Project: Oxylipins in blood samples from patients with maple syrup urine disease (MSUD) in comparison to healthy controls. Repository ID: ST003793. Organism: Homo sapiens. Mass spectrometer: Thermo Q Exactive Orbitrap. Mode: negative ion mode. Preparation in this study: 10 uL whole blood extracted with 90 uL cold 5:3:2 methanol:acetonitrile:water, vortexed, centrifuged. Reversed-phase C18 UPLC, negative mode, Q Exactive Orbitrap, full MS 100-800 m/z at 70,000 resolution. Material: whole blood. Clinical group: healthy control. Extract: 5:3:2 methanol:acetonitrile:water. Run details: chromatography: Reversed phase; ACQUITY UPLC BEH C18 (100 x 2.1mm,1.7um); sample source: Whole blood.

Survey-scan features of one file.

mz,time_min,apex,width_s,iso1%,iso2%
549.320,5.50,9.1e4,3,-,-
596.357,5.50,8.9e4,6,-,-
676.347,5.50,6.9e4,4,-,-
682.412,5.50,4.6e4,2,-,-
694.394,5.50,4.5e4,7,-,-
321.212,5.51,3.5e5,4,19,-
750.437,5.51,1.7e5,3,45,14
690.363,5.51,1.1e5,4,38,-
652.347,5.51,1.1e5,4,33,-
674.404,5.51,6.8e4,15,47,-
626.383,5.51,6.3e4,3,-,-
646.334,5.51,5.1e4,5,-,-
708.410,5.52,3.1e5,4,38,-
295.228,5.52,2.3e5,4,19,-
694.431,5.52,2.1e5,4,35,-
599.320,5.52,4.4e5,4,35,7
638.404,5.52,1.0e5,6,-,-
616.285,5.52,9.9e4,3,26,-
696.410,5.52,7.2e4,3,-,-
200.858,5.52,7.2e4,11,-,-
538.269,5.52,4.9e4,3,-,-
713.352,5.53,3.3e5,4,38,11
610.336,5.53,1.5e5,3,31,-
457.317,5.53,9.9e4,3,29,-
738.421,5.53,8.1e4,8,40,-
395.247,5.53,7.1e4,4,-,-
724.405,5.53,7.0e4,8,-,-
592.362,5.53,4.6e4,7,-,-
718.431,5.54,1.1e5,3,43,-
646.409,5.54,1.2e5,3,36,-
377.273,5.55,3.7e5,49,26,-
443.317,5.55,6.6e4,7,29,-
634.409,5.55,6.4e4,3,-,-
375.275,5.55,6.4e4,3,-,-
639.408,5.55,4.5e4,6,-,-
734.389,5.56,1.4e5,3,30,-
489.278,5.56,1.0e5,3,28,-
393.241,5.56,7.5e4,3,-,-
593.479,5.56,1.7e5,3,-,-
638.367,5.56,1.7e5,3,35,-
